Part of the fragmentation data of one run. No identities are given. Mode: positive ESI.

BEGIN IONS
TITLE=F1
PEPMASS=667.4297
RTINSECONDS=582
283.1060 10
329.1121 44
357.1079 42
381.3736 8
384.3321 12
386.3301 12
389.1313 100
632.4589 11
649.6330 10
667.4296 26
END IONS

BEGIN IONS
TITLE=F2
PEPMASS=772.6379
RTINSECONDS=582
175.1434 20
184.0727 25
193.1217 17
407.3715 62
489.3296 20
719.5333 74
719.5769 25
737.5480 100
755.5380 93
755.5894 34
END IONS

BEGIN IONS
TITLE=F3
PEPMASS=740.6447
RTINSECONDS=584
251.1582 6
381.3797 23
645.6197 100
659.5048 9
663.6266 8
663.6558 15
681.6447 83
704.5463 13
705.5405 14
722.5519 8
END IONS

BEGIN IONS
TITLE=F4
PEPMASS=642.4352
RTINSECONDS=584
105.0699 94
385.2975 8
505.3529 12
579.4987 14
589.4960 8
607.4315 14
607.4965 12
624.5600 7
625.4068 100
642.4331 14
END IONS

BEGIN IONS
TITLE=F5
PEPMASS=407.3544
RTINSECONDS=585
95.0543 6
95.0839 16
105.0718 7
107.0871 13
123.1186 14
135.0697 10
141.0542 45
243.2108 13
389.3369 17
407.3544 100
END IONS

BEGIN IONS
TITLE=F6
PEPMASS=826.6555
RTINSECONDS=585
80.0522 26
381.3820 35
491.3628 30
549.5206 83
773.5300 86
773.5890 62
791.5801 100
808.7065 25
809.5744 25
809.6106 51
END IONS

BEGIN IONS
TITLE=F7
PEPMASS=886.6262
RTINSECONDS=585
307.1895 13
393.3067 20
491.3668 25
797.5322 19
815.5224 13
815.5698 100
815.6146 19
833.5472 33
833.5854 25
833.6226 18
END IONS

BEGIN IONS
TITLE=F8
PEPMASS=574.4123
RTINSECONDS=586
73.0310 10
237.0928 12
237.1124 24
521.4515 18
521.4764 13
539.4376 100
539.4623 64
556.5039 37
557.4072 65
574.4040 42
END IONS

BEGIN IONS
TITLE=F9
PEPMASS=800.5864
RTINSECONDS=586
338.3462 12
429.3667 33
429.3933 11
445.3749 25
461.3269 63
463.3720 24
665.5984 10
715.5263 9
733.5221 28
800.5934 100
END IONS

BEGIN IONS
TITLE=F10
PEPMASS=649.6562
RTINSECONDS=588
83.0864 1
95.0861 1
97.1015 2
135.1163 1
149.1320 1
303.3038 6
312.3241 100
321.3139 11
338.3397 48
649.6522 3
END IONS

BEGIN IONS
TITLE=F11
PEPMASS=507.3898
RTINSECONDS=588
94.0650 15
178.1535 7
195.0350 10
220.1679 86
262.2147 82
297.1925 7
304.2604 100
381.2837 17
489.4571 18
507.3956 86
END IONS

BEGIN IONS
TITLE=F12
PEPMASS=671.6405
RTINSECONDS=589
228.2172 3
242.2430 3
311.3641 4
312.3242 100
333.2031 4
334.3068 9
360.3238 97
653.4198 2
653.5360 6
653.5768 3
END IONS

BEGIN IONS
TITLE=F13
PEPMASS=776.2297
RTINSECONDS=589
266.9981 20
281.0513 44
341.0156 35
355.0699 100
371.0984 70
429.0883 38
429.3714 26
445.1158 34
503.1062 19
776.2332 24
END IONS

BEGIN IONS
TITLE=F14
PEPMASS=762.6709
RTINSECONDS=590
334.3085 100
338.3469 12
384.3236 13
385.3278 12
425.3409 21
451.3508 89
667.6045 45
691.5651 12
703.6196 12
727.5400 24
END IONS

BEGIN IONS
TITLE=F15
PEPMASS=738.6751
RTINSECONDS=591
245.1855 22
312.3258 89
427.3574 100
449.3818 11
580.4618 12
685.5262 9
693.5530 47
715.5013 13
715.5378 19
721.5840 10
END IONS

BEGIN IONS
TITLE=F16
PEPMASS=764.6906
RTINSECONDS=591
245.1823 4
321.3119 5
335.2559 6
338.3400 43
409.3469 5
427.3549 100
585.4420 4
585.4960 4
747.5381 6
756.5978 6
END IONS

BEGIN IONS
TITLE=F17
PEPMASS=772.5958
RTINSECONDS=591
80.0508 12
245.1870 37
449.3767 31
467.3775 11
580.4553 10
580.4850 13
665.5814 11
693.5507 100
701.5630 15
719.5610 14
END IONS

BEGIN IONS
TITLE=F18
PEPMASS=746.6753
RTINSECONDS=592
355.3008 6
384.3248 52
401.3509 39
412.3517 3
665.5916 100
666.5960 6
683.5967 13
693.6478 4
701.6112 41
746.6707 7
END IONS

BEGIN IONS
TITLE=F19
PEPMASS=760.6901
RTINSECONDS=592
355.2930 6
367.2906 4
384.3222 42
401.3507 36
665.5938 100
683.5955 17
683.6174 11
701.6141 52
725.5150 4
725.5650 5
END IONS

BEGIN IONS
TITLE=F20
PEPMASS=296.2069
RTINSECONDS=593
45.0370 40
55.0601 14
73.0298 86
81.0718 11
89.0602 100
101.0956 33
133.0890 41
145.1222 31
149.0225 28
251.1833 40
END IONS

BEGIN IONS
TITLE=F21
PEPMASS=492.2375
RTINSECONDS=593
105.0712 21
107.0509 28
133.0648 37
145.0643 22
159.0803 22
163.0753 62
325.1379 16
363.1707 15
475.2959 12
492.2328 100
END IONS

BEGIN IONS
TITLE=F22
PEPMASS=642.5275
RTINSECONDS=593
269.1765 18
312.3270 11
313.2739 43
467.3805 35
507.4071 100
589.4808 33
607.4928 18
624.5257 9
624.5465 15
642.5201 15
END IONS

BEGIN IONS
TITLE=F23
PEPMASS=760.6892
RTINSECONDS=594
355.3000 9
367.3083 3
384.3249 46
401.3500 31
665.5206 2
665.5959 100
683.6090 17
701.6170 38
725.6010 3
743.6079 5
END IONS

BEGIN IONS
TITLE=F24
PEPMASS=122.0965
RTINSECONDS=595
53.0401 7
77.0384 34
78.0349 5
79.0540 45
80.0543 6
81.0688 5
106.0643 38
107.0713 16
120.0801 15
122.0946 100
END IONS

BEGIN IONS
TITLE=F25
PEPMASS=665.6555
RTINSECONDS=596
131.0854 3
364.3534 4
366.3644 4
381.3862 23
383.3811 4
383.3996 16
384.3266 23
401.3546 12
647.6414 100
665.6510 22
END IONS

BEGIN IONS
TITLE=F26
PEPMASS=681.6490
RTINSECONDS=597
100.1121 5
364.3562 11
381.3825 37
627.6100 2
628.5345 1
645.6235 100
646.6226 2
663.6329 26
681.6447 46
END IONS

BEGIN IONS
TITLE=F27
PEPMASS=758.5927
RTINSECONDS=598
165.0920 21
277.1785 6
429.3728 6
687.5275 4
687.5563 5
695.6309 5
705.5378 100
723.5510 89
724.5615 4
758.5953 6
END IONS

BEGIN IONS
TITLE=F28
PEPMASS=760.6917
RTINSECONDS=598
384.3250 31
401.3511 29
663.5113 3
665.5942 100
683.5995 19
701.6154 60
707.5585 10
725.5574 7
725.5960 4
760.6821 12
END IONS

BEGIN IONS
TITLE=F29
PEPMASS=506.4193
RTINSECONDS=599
55.0585 17
60.0833 34
60.0907 14
135.1156 14
147.0808 21
195.0313 24
207.1034 100
392.3987 35
393.3813 35
488.4553 39
END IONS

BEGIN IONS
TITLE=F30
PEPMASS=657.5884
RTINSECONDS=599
171.1097 9
358.3097 54
375.3299 11
384.3208 43
401.3542 31
622.4583 12
639.5760 100
640.4452 16
640.5881 11
657.5859 26
END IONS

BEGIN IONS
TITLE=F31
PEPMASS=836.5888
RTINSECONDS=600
427.2858 8
445.2997 9
631.4222 11
665.5881 11
765.5258 10
801.5454 59
801.5997 9
801.6346 10
819.5480 100
836.5970 67
END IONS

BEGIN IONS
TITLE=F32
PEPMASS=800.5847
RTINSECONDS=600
392.3899 53
407.2785 48
447.3101 79
665.6078 46
701.6203 55
729.5468 36
747.5446 100
747.5906 26
765.5413 25
800.5958 79
END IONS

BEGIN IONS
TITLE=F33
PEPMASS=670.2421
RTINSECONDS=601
165.0937 10
266.9962 14
281.0489 16
341.0207 9
355.0672 100
371.1013 12
617.5559 16
635.4728 14
635.5595 10
652.5787 17
END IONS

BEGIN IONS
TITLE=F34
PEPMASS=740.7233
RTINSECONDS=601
311.2566 30
381.3842 24
561.4409 18
645.6007 26
645.6293 100
663.6440 34
663.6591 18
681.6450 84
705.5808 17
705.5952 18
END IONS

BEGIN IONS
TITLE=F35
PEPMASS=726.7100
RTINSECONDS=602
355.3076 12
381.3840 17
384.3246 46
401.3440 12
645.6291 100
663.6261 24
665.5870 18
681.6446 92
691.5885 19
708.6009 16
END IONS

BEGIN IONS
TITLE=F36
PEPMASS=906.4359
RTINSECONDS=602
341.0059 2
364.3112 2
582.5340 3
601.2565 100
602.2726 3
619.2733 6
853.5710 2
889.3541 8
889.3742 20
889.4055 59
END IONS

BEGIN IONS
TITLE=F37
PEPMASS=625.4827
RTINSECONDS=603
181.1191 31
273.1810 19
301.1810 41
340.2946 18
423.3560 22
423.3807 22
590.4884 100
607.4656 29
607.5170 19
625.4758 61
END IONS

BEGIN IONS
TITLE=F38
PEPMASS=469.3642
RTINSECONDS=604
95.0847 18
95.0943 18
121.1014 20
189.0209 25
329.1681 100
416.3887 38
451.4513 53
END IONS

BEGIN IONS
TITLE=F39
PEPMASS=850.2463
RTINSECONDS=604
266.9990 16
281.0520 28
341.0168 26
355.0718 100
371.0992 46
415.0394 9
429.0922 21
445.1214 33
815.2183 17
850.2503 48
END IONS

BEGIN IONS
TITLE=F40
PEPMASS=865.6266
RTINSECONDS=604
281.0558 10
341.0171 45
355.0674 27
552.3918 7
797.4930 48
812.6417 24
829.7769 33
847.5867 100
848.5592 8
865.6373 8
END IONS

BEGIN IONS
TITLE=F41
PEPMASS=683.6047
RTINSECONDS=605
381.3871 6
382.3843 7
383.3873 6
384.3239 50
401.3548 33
620.6192 10
638.6259 8
647.6356 39
665.5972 100
679.5732 66
END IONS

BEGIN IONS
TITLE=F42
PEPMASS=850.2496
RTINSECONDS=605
267.0019 13
281.0521 29
297.0861 10
341.0236 13
355.0713 100
371.1022 51
429.0883 34
445.1180 32
503.1155 9
850.2574 33
END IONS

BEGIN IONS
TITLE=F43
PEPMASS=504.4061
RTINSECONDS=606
74.0948 7
80.0503 100
95.0796 4
129.0568 2
177.1180 8
234.9434 9
426.3849 4
469.4146 25
504.4000 13
END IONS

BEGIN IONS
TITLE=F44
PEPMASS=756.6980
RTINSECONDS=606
105.0707 9
355.3032 15
358.3100 100
375.3335 17
384.3127 20
384.3264 47
401.3558 11
639.5805 73
657.5828 14
721.5360 14
END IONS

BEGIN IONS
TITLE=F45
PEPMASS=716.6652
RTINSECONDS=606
358.3085 37
375.3329 16
384.3240 33
401.3512 15
639.5744 100
657.5851 31
679.5743 99
680.6075 12
681.5810 7
699.6044 9
END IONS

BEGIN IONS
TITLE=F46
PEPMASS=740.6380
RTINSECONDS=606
333.2803 21
337.3062 23
358.3158 18
381.3817 27
645.6297 100
663.6380 17
681.6422 73
705.5958 94
723.5963 27
723.6288 26
END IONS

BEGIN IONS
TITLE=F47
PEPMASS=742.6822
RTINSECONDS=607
355.3022 8
384.3228 41
401.3483 24
401.3741 6
665.5940 100
683.5649 5
683.6022 23
688.6240 6
697.6138 8
707.5969 8
END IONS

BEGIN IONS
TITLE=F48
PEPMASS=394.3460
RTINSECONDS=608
87.0404 1
109.1007 2
134.0954 17
250.1560 1
281.2116 2
322.2535 2
323.2540 2
323.2716 3
394.3411 100
END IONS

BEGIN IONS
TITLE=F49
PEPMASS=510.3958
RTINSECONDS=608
107.0506 45
133.0656 74
163.0739 100
167.0706 44
248.2429 21
307.1325 28
311.1257 28
325.1459 43
431.3519 60
431.3771 25
END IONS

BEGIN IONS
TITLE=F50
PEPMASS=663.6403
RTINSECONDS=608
100.1122 7
117.1391 1
364.3484 14
381.3838 49
627.6110 2
645.4750 1
645.6249 100
663.6345 49
END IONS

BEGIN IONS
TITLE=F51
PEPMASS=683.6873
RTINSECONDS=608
355.2982 9
381.3880 8
382.3869 5
384.3265 59
401.3513 37
620.5999 5
620.6270 6
638.6311 6
647.6301 18
665.5953 100
END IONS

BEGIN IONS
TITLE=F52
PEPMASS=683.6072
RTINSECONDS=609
105.0704 3
131.0858 4
355.2984 8
367.2969 3
384.3256 62
401.3528 42
620.6151 4
647.6296 14
665.5940 100
683.6052 26
END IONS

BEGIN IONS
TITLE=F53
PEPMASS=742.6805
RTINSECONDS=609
355.2933 7
384.3225 60
401.3491 33
665.5933 93
665.6440 7
683.5941 29
705.5958 100
705.6415 10
707.5663 11
742.6735 8
END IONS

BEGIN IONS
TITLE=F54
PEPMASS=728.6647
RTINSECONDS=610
355.3023 5
367.2930 2
384.3262 40
401.3519 31
647.6429 4
647.6639 3
665.5932 100
683.5960 38
710.5832 3
728.6660 7
END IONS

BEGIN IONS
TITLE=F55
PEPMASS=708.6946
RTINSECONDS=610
100.1132 6
381.3807 36
423.3636 8
645.6036 34
645.6356 90
663.6294 100
673.5363 10
678.5713 7
690.5855 8
691.5714 5
END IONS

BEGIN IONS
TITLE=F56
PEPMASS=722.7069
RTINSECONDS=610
364.3626 15
381.3765 35
645.6030 37
645.6278 100
663.6274 28
663.6499 26
669.6056 13
687.5615 10
705.5498 7
708.6007 37
END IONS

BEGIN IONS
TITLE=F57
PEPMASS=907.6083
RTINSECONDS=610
619.4839 45
871.5231 40
871.6315 40
872.6264 53
872.6973 53
889.5600 53
889.6244 100
889.6548 13
END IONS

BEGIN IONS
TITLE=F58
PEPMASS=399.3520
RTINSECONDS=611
93.0709 8
97.0995 16
109.0647 12
112.1195 8
121.0648 100
122.0690 68
123.0704 11
147.0785 15
162.0975 10
174.1049 8
END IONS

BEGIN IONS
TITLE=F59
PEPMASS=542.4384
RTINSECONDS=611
60.0509 3
133.0840 3
140.0725 8
158.0826 10
176.0896 6
497.3863 3
524.4258 28
525.3889 9
525.5011 4
542.4393 100
END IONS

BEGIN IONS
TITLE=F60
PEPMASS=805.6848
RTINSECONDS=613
83.0871 17
121.0666 23
137.1314 7
229.1600 9
313.2562 6
397.3408 100
409.3440 79
409.3748 7
788.5843 8
805.6930 10
END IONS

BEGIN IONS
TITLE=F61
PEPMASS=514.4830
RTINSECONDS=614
109.0970 16
117.0936 13
142.0619 10
252.2593 10
270.2812 23
461.4496 13
478.4565 26
496.4333 18
496.4610 100
497.3732 13
END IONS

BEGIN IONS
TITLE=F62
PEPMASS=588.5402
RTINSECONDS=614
117.0874 12
252.2716 23
385.3419 15
397.3620 15
413.3760 23
535.4785 60
553.4523 26
553.4774 100
553.5104 35
570.4713 79
END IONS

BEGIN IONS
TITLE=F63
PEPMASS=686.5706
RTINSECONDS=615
165.0901 23
384.3286 21
385.3303 18
386.3408 41
387.3434 28
402.3580 15
403.3701 18
609.4810 43
668.6130 100
669.6259 16
END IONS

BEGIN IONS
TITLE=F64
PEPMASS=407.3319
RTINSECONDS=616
83.0879 20
95.0841 10
155.0869 4
217.1907 9
253.1652 15
267.1705 6
268.1676 10
268.1829 25
268.1896 6
407.3279 100
END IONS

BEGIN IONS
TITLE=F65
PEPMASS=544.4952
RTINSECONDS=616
142.0881 25
250.2482 8
268.2663 40
355.3148 10
508.4326 31
508.4719 34
526.4461 100
526.4730 29
526.4913 55
544.4988 11
END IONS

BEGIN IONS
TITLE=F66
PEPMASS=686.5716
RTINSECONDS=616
165.0927 16
384.3294 13
385.3332 14
386.3419 43
387.3423 23
403.3729 18
404.3716 14
609.4858 62
668.6119 100
669.6108 10
END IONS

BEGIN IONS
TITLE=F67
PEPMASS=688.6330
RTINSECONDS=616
105.0691 9
372.3244 51
384.3252 32
389.3568 18
401.3481 14
611.4928 13
653.5673 16
653.5944 100
671.6021 30
671.6304 12
END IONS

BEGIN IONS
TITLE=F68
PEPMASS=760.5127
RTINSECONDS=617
236.1489 4
367.3047 3
384.3267 47
401.3515 28
480.3727 5
498.3708 6
665.5960 100
681.4685 6
683.6122 21
701.6155 67
END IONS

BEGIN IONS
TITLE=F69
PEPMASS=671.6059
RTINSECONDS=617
105.0702 6
372.3264 34
384.3224 22
386.3336 6
389.3474 17
401.3511 15
573.4773 8
599.5447 6
653.5908 100
671.5997 23
END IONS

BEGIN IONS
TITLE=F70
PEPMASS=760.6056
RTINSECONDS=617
384.3295 23
401.3539 23
480.3751 4
498.3746 6
665.5978 87
683.5798 4
683.6071 16
701.6198 38
701.6607 4
760.6082 100
END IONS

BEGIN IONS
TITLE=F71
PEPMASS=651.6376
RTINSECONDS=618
100.1111 6
339.2987 3
352.3629 5
364.3520 6
369.3823 13
381.3810 24
616.4933 16
633.5513 4
633.6181 100
651.6367 35
END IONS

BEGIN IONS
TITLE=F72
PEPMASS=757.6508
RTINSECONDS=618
281.0479 40
341.0114 33
411.3564 80
415.0334 34
429.0823 30
721.5803 61
722.5490 100
722.5882 49
739.5178 58
740.5737 43
END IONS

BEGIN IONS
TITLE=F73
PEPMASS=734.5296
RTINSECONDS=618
165.0931 19
384.3250 22
615.4447 36
663.5788 52
681.5870 55
703.6271 23
717.3192 27
717.5340 20
717.6151 21
734.5253 100
END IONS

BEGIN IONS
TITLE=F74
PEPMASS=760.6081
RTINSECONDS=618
236.1501 3
355.2985 2
384.3248 21
401.3505 17
480.3676 5
498.3779 10
665.5950 61
683.5981 12
701.6140 37
760.6031 100
END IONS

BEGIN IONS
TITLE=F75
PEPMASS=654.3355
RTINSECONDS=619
133.0635 37
163.0754 51
337.2682 30
339.2882 64
601.5150 85
618.5846 50
619.5282 100
636.5861 37
636.6185 42
637.4759 63
END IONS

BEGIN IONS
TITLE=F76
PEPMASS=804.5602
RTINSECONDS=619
102.1276 7
394.4029 43
519.3039 15
521.3003 8
606.5200 13
624.5307 11
642.5304 7
751.5710 9
799.5314 100
799.5656 28
END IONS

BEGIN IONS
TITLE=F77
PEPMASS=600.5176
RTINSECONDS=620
309.2366 27
313.2710 100
313.2842 54
327.2507 26
411.3612 31
564.5088 48
565.4884 68
583.4572 25
583.5400 44
600.5223 25
END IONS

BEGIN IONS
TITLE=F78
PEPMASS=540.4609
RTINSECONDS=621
60.0465 3
121.0668 2
126.0919 3
138.0928 5
156.1012 6
522.4207 4
522.4373 2
522.4600 20
522.5058 4
540.4594 100
END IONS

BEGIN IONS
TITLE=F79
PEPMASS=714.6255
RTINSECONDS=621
386.3302 15
660.5900 19
678.5789 23
678.6123 21
680.5870 51
696.6010 78
696.6245 48
696.6707 28
697.6797 22
714.6196 100
END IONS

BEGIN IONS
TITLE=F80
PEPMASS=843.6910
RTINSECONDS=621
280.2595 2
363.2595 2
433.3419 100
433.3857 5
434.3305 4
552.4796 2
718.5449 5
807.6141 3
825.6095 4
843.6790 29
END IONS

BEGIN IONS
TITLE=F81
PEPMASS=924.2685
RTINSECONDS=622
223.0622 9
266.9998 12
281.0482 22
341.0187 35
355.0689 100
371.0998 75
429.0892 73
445.1148 47
889.2333 26
924.2652 99
END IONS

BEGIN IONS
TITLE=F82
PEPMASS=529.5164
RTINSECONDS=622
69.0716 12
81.0703 11
89.0669 9
107.0526 10
136.1097 20
253.2709 8
303.2968 17
511.4000 33
511.5022 100
511.5309 22
END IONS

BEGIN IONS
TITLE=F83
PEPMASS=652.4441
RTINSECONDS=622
339.2863 18
439.1986 18
495.2639 68
551.3221 69
607.3856 100
607.4062 24
617.5101 91
634.5826 16
634.6218 17
652.4489 57
END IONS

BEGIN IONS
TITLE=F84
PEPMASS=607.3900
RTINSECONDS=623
195.0341 5
327.0758 10
383.1266 5
383.1481 13
439.2096 53
495.2654 100
551.3008 8
551.3299 55
572.5242 5
607.3907 75
END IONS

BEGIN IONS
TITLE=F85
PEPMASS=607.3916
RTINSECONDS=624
327.0766 16
383.1338 19
383.1610 4
439.1903 10
439.2072 30
495.2639 100
551.2897 6
551.3262 43
589.5435 7
607.3923 69
END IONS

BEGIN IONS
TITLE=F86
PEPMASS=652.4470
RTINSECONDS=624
339.2923 20
383.1425 18
439.1993 29
495.2613 93
551.3271 46
607.3677 69
607.4023 24
617.5091 100
634.6303 15
652.4436 31
END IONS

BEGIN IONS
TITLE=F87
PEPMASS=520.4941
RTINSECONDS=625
46.0680 5
46.0737 5
71.0841 20
80.0531 21
85.1025 15
89.0614 82
97.0993 35
307.2392 42
520.4869 100
END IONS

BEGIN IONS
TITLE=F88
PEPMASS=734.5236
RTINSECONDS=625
474.3775 6
553.4995 10
554.5051 21
571.5133 10
572.5121 27
663.5861 9
681.5916 10
699.5939 8
717.6119 6
734.5142 100
END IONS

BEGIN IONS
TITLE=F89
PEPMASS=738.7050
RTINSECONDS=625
647.6393 25
677.6721 14
677.6865 17
677.7198 20
702.6944 13
703.6309 20
703.6560 100
703.6865 43
720.5449 14
738.7117 77
END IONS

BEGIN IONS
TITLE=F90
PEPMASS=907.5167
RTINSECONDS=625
541.2155 8
569.2019 65
597.1995 32
628.2172 10
629.2252 65
629.2534 9
754.5386 34
754.5779 11
875.4828 7
907.5175 100
END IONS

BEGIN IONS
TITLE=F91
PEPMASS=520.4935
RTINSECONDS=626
45.0397 9
89.0658 12
97.1052 6
133.0867 9
195.1222 18
243.2302 10
250.2562 18
349.2961 37
503.4632 44
520.4915 100
END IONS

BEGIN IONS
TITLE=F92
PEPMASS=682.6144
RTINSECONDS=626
100.1127 3
364.3557 6
365.3595 6
381.3845 12
382.3856 20
637.6116 4
646.6303 100
664.6115 3
664.6443 21
665.5320 2
END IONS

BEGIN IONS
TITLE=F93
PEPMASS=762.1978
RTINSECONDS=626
355.0725 37
357.0728 56
381.3791 67
382.3835 81
384.3313 43
402.3469 46
646.6022 35
646.6414 35
703.6146 100
745.3835 56
END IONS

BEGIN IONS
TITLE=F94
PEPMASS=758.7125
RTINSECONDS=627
74.0983 23
105.0696 4
384.3244 32
386.3445 61
395.3513 5
401.3490 7
403.3698 9
667.6144 55
685.6339 22
758.7115 100
END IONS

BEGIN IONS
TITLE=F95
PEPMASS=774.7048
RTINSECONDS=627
384.3301 15
386.3423 30
403.3669 21
665.6058 20
667.5967 100
667.6450 22
685.6237 51
701.6237 15
739.5688 12
774.6984 37
END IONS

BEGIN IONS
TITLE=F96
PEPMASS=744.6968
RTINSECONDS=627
355.2982 2
384.3263 15
386.3418 28
401.3527 16
403.3690 14
667.6112 100
668.6229 2
685.6208 32
707.6036 45
744.6932 15
END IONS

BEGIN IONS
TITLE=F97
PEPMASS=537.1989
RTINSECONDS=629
73.0487 7
147.0665 23
148.0674 10
281.0518 55
282.0522 100
327.9669 20
342.0191 12
416.0372 24
504.1075 23
520.1393 13
END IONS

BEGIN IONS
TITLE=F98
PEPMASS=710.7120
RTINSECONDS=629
100.1134 5
117.1411 1
364.3570 7
366.3747 9
381.3852 29
382.3962 1
383.4025 31
647.6443 100
648.6425 1
665.6560 53
END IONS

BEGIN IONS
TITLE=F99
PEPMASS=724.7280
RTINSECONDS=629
100.1128 3
364.3556 3
366.3703 2
381.3872 13
383.3968 13
647.6440 100
665.5859 3
665.6486 72
706.5441 2
722.3512 2
END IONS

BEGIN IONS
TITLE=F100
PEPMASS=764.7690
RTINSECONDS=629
100.1130 3
366.3730 3
381.3817 12
383.4015 15
647.6412 100
648.6448 3
665.6523 70
666.6561 3
707.6108 5
729.6138 3
END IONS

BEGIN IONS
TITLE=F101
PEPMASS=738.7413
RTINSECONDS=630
74.0979 6
100.1145 3
381.3752 8
383.4010 10
645.5817 6
647.6394 100
665.6519 92
720.5230 4
721.5765 10
738.7325 7
END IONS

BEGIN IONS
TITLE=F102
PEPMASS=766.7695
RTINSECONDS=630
102.1283 89
383.4048 26
647.6393 43
648.6500 17
649.6504 52
665.6479 100
666.6629 18
667.6599 28
708.5951 22
749.6032 23
END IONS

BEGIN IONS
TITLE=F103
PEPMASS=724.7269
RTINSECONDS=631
100.1131 5
364.3580 7
366.3729 6
381.3830 24
383.3991 25
629.6257 1
647.6427 100
665.6524 68
666.6661 1
END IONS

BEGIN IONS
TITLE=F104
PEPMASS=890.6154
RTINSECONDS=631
276.2682 19
304.3032 8
548.5040 12
564.5412 10
710.5536 9
748.5286 100
758.5859 8
872.5607 9
872.6050 37
890.6086 25
END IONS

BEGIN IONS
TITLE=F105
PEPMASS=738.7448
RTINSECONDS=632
74.0975 8
381.3822 12
383.3986 12
549.4854 3
647.6422 95
649.6541 4
665.6490 96
708.5983 100
721.5154 5
738.7424 7
END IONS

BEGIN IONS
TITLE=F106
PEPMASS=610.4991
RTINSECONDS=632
147.0620 4
221.0750 3
266.9929 5
281.0409 4
355.0726 13
356.0658 8
400.9849 5
575.4358 3
592.5502 1
610.4915 100
END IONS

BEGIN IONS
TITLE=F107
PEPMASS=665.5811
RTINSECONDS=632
100.1132 7
117.1398 2
364.3566 7
366.3733 7
381.3837 26
383.4000 28
629.6272 3
647.6418 100
648.6396 1
END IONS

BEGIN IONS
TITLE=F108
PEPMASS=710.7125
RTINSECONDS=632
100.1131 5
364.3586 7
366.3714 8
381.3831 28
383.3999 28
629.6410 3
647.6428 100
648.6492 2
665.6508 62
675.4813 2
END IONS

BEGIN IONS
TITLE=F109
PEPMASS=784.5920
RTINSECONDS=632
276.2667 21
384.3182 19
386.3335 35
401.3468 24
604.5173 14
604.5345 20
667.6044 100
685.6074 22
685.6357 24
766.5669 27
END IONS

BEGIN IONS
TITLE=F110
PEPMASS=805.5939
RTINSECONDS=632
276.2727 30
386.3365 8
386.3559 8
510.4619 13
528.4807 19
546.4995 13
708.5115 19
708.5403 100
726.5169 15
752.5931 15
END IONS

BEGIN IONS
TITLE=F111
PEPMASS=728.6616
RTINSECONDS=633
277.2776 23
384.3230 41
529.4852 26
530.4811 54
548.4981 41
665.5905 35
683.6201 46
693.6216 37
710.5500 100
711.6592 27
END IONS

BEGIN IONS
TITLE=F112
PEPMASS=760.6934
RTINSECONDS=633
355.3043 3
384.3271 35
386.3435 9
401.3526 30
665.5961 100
667.6006 4
667.6356 3
683.6061 16
701.6153 50
760.6934 6
END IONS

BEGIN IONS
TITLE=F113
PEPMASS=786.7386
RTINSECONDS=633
102.1298 100
384.3260 99
385.3102 24
386.3394 28
387.3451 24
606.5637 33
665.6053 86
665.6554 31
668.6214 47
669.6264 68
END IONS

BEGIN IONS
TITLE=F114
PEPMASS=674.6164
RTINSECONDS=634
358.3112 43
375.3332 28
384.3349 12
401.3503 29
494.4946 8
569.4527 7
639.5464 17
639.5792 100
657.4772 8
657.5952 25
END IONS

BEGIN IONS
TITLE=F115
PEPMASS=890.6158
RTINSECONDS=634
276.2718 31
530.5063 23
548.5055 100
710.5465 42
710.5809 29
872.5907 60
872.6132 25
872.6344 34
873.5974 29
890.6247 54
END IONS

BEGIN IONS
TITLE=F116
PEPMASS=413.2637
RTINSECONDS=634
100.1131 86
109.0625 90
301.1385 100
END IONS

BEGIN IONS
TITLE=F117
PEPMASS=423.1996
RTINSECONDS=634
107.0832 2
119.0821 3
133.0626 4
147.0778 1
163.0738 2
164.0803 3
423.1972 100
END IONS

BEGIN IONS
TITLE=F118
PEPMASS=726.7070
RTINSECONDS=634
276.2678 16
381.3771 15
510.4657 16
528.4781 16
546.4880 27
645.6282 33
649.6407 8
681.6456 31
707.6006 100
708.5394 49
END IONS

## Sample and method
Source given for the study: unidentified soil organisms
MS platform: TripleTOF 5600
Sample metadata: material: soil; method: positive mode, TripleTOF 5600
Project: Nitrogen deposition soil samples
Repository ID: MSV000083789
